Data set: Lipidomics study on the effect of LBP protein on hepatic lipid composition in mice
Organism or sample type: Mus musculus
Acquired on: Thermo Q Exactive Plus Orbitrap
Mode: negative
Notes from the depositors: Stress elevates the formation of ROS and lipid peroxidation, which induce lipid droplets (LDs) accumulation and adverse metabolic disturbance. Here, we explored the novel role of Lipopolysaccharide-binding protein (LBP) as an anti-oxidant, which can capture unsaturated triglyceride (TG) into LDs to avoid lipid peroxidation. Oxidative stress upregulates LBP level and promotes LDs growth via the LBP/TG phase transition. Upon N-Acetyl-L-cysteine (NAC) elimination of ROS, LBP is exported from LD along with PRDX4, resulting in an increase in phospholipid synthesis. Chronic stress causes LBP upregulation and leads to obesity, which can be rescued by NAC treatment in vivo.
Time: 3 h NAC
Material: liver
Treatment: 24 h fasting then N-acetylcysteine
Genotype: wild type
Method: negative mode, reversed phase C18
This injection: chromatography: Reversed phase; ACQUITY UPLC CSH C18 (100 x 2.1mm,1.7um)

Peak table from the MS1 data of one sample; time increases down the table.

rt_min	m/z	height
13.07	876.6822	2.5e5
13.07	301.2249	1.5e5
13.07	973.6682	1.4e5
13.07	1046.6273	1.4e5
13.07	902.6979	1.0e5
13.07	231.9203	6.2e4
13.09	711.5602	7.7e5
13.09	782.6089	2.3e5
13.09	737.5769	2.0e5
13.09	710.5634	1.7e5
13.09	1004.6163	1.1e5
13.09	765.5269	6.1e4
13.11	728.6412	4.7e5
13.11	917.6511	2.3e5
13.11	712.6450	1.9e5
13.11	944.6580	1.3e5
13.14	995.6670	8.2e5
13.14	710.6320	2.6e5
13.14	940.6709	1.5e5
13.14	826.6783	1.4e5
13.14	699.6334	1.3e5
13.14	1035.7691	1.2e5
13.14	1011.6401	7.7e4
13.14	834.6585	6.7e4
13.16	1063.6554	2.9e5
13.16	985.6398	1.1e5
13.16	1052.7684	9.3e4
13.16	977.7439	7.1e4
13.18	654.6048	3.1e5
13.18	810.6334	1.2e5
13.18	1053.6244	6.8e4
13.21	624.5937	2.6e5
13.21	1131.6416	1.3e5
13.21	1083.7630	9.2e4
13.21	1003.7584	6.6e4
13.23	724.6456	2.9e5
13.23	1058.7531	9.7e4
13.25	736.6447	3.8e5
13.25	914.6890	3.8e5
13.25	784.6216	3.5e5
13.25	786.6292	3.2e5
13.25	730.6477	1.7e5
13.25	746.6342	1.0e5
13.27	771.6405	7.1e5
13.27	728.5373	4.1e5
13.27	734.6295	3.9e5
13.27	1330.2109	3.9e5
13.27	791.5373	3.8e5
13.27	735.6322	3.4e5
13.27	726.5386	3.2e5
13.27	676.6254	3.1e5
13.27	804.6038	2.9e5
13.27	774.5271	2.6e5
13.27	722.6311	1.8e5
13.27	216.0066	1.2e5
13.27	225.1128	1.0e5
13.27	228.1602	9.9e4
13.27	239.1287	8.5e4
13.30	940.7999	4.3e5
13.30	718.6141	4.1e5
13.30	690.6058	3.4e5
13.30	788.5469	2.1e5
13.30	787.5424	2.0e5
13.30	715.6201	2.0e5
13.30	520.9101	1.7e5
13.30	310.9308	1.5e5
13.30	242.9431	1.4e5
13.30	717.6181	1.3e5
13.32	688.6032	4.0e5
13.32	1305.1996	1.8e5
13.32	301.2184	1.5e5
13.32	766.6199	1.5e5
13.32	223.1336	1.0e5
13.34	1314.2256	4.1e5
13.34	748.5113	2.6e5
13.34	666.2934	2.2e5
13.34	915.7867	2.0e5
13.34	283.1913	1.4e5
13.36	705.6148	7.6e5
13.36	850.6299	3.0e5
13.36	708.6148	2.7e5
13.36	800.6177	2.5e5
13.36	702.5243	2.2e5
13.36	914.7829	1.8e5
13.36	700.5259	1.7e5
13.36	752.6422	1.1e5
13.36	1084.7660	1.1e5
13.36	229.1078	7.5e4
13.39	718.6381	5.6e5
13.39	855.5951	1.4e5
13.41	992.6640	6.0e5
13.41	810.6819	4.9e5
13.41	214.1722	2.5e5
13.41	888.7151	1.5e5
13.41	1060.6511	1.4e5
13.41	214.4231	1.4e5
13.41	914.6453	1.4e5
13.43	728.6416	7.2e5
13.43	970.6666	3.4e5
13.43	696.6122	2.1e5
13.43	842.6185	1.1e5
13.43	678.6048	9.8e4
13.43	207.1385	8.3e4
13.43	229.0252	7.3e4
13.45	1028.7704	2.8e5
13.45	740.6430	1.8e5
13.45	929.6947	1.7e5
13.45	718.6130	1.6e5
13.45	796.6279	1.4e5
13.45	804.6061	8.5e4
13.45	831.5959	8.4e4
13.45	876.6728	7.3e4
13.45	978.7545	7.1e4
13.45	941.8020	6.5e4
13.48	670.5822	8.0e5
13.48	1032.7579	6.3e5
13.48	1100.7443	1.1e5
13.48	693.5532	8.8e4
13.48	743.6304	6.7e4
13.50	727.5432	7.3e4
13.55	1009.6839	2.0e5
13.55	905.7337	1.5e5
13.55	1077.6698	9.8e4
13.57	941.6952	5.4e5
13.57	826.6325	1.6e5
13.57	1123.7810	1.2e5
13.57	813.6823	1.1e5
13.57	858.6377	1.0e5
13.57	714.6058	6.2e4
13.59	265.1478	7.1e5
13.59	863.6780	5.1e5
13.59	208.0645	4.0e5
13.59	242.9433	2.1e5
13.59	206.9722	2.0e5
13.59	405.3009	2.0e5
13.59	377.2728	1.5e5
13.59	763.5116	1.4e5
13.59	890.6982	1.2e5
13.59	738.5082	1.1e5
13.59	396.8907	1.0e5
13.59	886.5540	9.9e4
13.59	218.4268	9.7e4
13.59	851.5643	9.2e4
13.59	387.1144	7.2e4
13.59	299.0987	7.0e4
13.59	276.0520	6.8e4
13.62	248.9609	6.2e5
13.62	316.9477	5.2e5
13.62	367.9063	3.7e5
13.62	766.5390	2.9e5
13.62	790.5398	1.5e5
13.62	804.5728	1.3e5
13.62	764.5222	1.2e5
13.62	310.9309	1.1e5
13.62	900.7069	9.5e4
13.62	226.9656	9.3e4
13.62	256.9549	8.7e4
13.64	848.6765	4.2e5
13.64	255.2328	2.6e5
13.64	378.9182	1.7e5
13.64	960.7436	1.6e5
13.64	648.6301	1.5e5
13.64	1004.7711	1.3e5
13.64	986.7593	1.2e5
13.64	1059.7646	1.1e5
13.64	772.6685	9.5e4
13.64	886.6992	9.5e4
13.64	333.1352	6.9e4
13.64	1150.8022	6.8e4
13.66	762.6230	2.7e5
13.66	1009.7514	2.2e5
13.66	361.1634	1.6e5
13.66	733.6462	1.6e5
13.66	435.8939	1.2e5
13.66	1036.7684	1.2e5
13.66	503.8813	7.6e4
13.66	730.5556	7.4e4
13.66	362.9408	7.4e4
13.69	808.6137	1.5e5
13.71	673.5919	3.7e5
13.71	918.7270	6.9e4
13.73	782.5981	2.9e5
13.73	736.6083	2.7e5
13.73	870.7045	2.5e5
13.73	1028.7708	2.4e5
13.73	738.6622	2.2e5
13.73	924.7105	1.1e5
13.73	728.6340	9.8e4
13.73	760.6082	9.1e4
13.73	806.5959	8.6e4
13.73	638.6101	8.0e4
13.73	872.6643	6.5e4
13.76	858.7078	1.5e5
13.76	811.6239	1.4e5
13.76	801.5964	7.4e4
13.78	820.6137	8.2e5
13.78	774.6249	6.9e5
13.78	745.6463	1.5e5
13.78	660.6297	1.0e5
13.78	700.6092	8.2e4
